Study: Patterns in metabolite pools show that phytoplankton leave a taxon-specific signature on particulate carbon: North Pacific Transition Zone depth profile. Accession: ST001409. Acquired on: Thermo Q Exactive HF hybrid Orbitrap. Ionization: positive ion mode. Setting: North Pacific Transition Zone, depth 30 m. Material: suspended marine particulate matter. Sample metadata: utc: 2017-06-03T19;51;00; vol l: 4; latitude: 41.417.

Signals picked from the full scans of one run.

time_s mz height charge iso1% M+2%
573 188.128 4.7e4 - - -
574 318.174 6.8e4 - - -
574 124.076 5.7e4 - - -
574 172.097 5.4e4 - - -
574 193.109 5.2e4 - - -
574 471.285 4.9e4 - - -
575 131.711 2.7e5 - - -
575 132.495 2.5e5 - - -
575 124.043 1.4e5 - - -
575 89.035 1.4e5 - - -
575 211.300 8.2e4 - - -
575 168.077 5.7e4 - - -
576 270.148 8.0e4 - - -
576 134.102 6.9e4 - - -
576 141.102 6.0e4 - - -
576 335.129 5.7e4 - - -
576 300.192 5.5e4 - - -
576 73.077 4.6e4 - - -
577 265.004 4.5e5 - - -
577 317.171 3.9e5 - - -
577 134.081 3.4e5 - - -
577 408.175 1.9e5 - - -
577 107.073 9.3e4 - - -
577 292.036 1.3e5 - - -
577 283.283 7.3e4 - - -
577 84.058 6.9e4 - - -
577 277.199 6.0e4 - - -
577 266.223 5.8e4 - - -
578 218.114 7.0e4 - - -
578 115.123 5.2e4 - - -
578 248.089 4.5e4 - - -
579 292.014 3.1e5 - - -
579 109.076 2.3e5 - - -
579 104.107 8.6e4 - - -
579 191.111 6.8e4 - - -
579 77.080 4.8e4 - - -
580 113.000 3.3e5 - - -
580 187.037 2.7e5 - - -
580 212.895 8.6e4 - - -
580 157.170 7.3e4 - - -
580 242.223 4.8e4 - - -
580 165.058 4.7e4 - - -
581 159.076 1.5e5 - - -
581 251.991 9.7e4 - - -
581 215.103 7.4e4 - - -
581 177.044 7.2e4 - - -
581 718.021 4.3e4 - - -
582 256.082 1.2e5 - - -
582 85.077 7.8e4 - - -
582 175.098 5.0e4 - - -
583 124.040 1.9e5 - - -
583 132.138 8.3e4 - - -
583 322.187 8.3e4 - - -
584 144.066 3.3e5 - - -
584 147.100 1.6e5 - - -
584 102.092 1.5e5 - - -
584 310.140 1.1e5 - - -
584 716.061 1.0e5 - - -
585 229.155 1.3e5 - - -
585 206.085 9.1e4 - - -
585 135.101 2.0e5 - - -
586 88.022 2.7e5 - - -
586 288.203 2.4e5 - - -
586 170.048 2.3e5 - - -
587 135.162 4.5e5 - - -
587 95.050 1.8e5 - - -
588 87.092 4.1e5 - - -
589 131.711 2.4e5 - - -
589 132.495 2.4e5 - - -
589 139.018 1.6e5 - - -
590 134.901 3.4e5 - - -
590 64.017 3.0e5 - - -
590 135.086 2.1e5 - - -
590 227.525 1.9e5 - - -
591 91.055 3.1e5 - - -
591 162.067 2.0e5 - - -
592 118.065 3.2e5 - - -
593 161.100 1.4e5 - - -
593 126.103 1.4e5 - - -
594 119.050 2.7e5 - - -
594 84.057 1.2e5 - - -
594 127.051 8.8e4 - - -
595 134.933 2.6e5 - - -
596 147.100 2.8e5 - - -
596 127.016 1.8e5 - - -
596 166.097 1.7e5 - - -
596 131.073 9.8e4 - - -
596 716.028 8.0e4 - - -
597 120.066 2.5e5 - - -
597 101.108 8.0e4 - - -
598 231.134 1.3e5 - - -
598 88.040 1.2e5 - - -
599 170.058 1.8e5 - - -
599 723.053 1.0e5 - - -
599 71.038 1.0e5 - - -
599 118.123 8.6e4 - - -
600 289.139 2.0e5 - - -
600 170.093 1.2e5 - - -
601 196.037 2.8e5 - - -
601 134.082 2.4e5 - - -
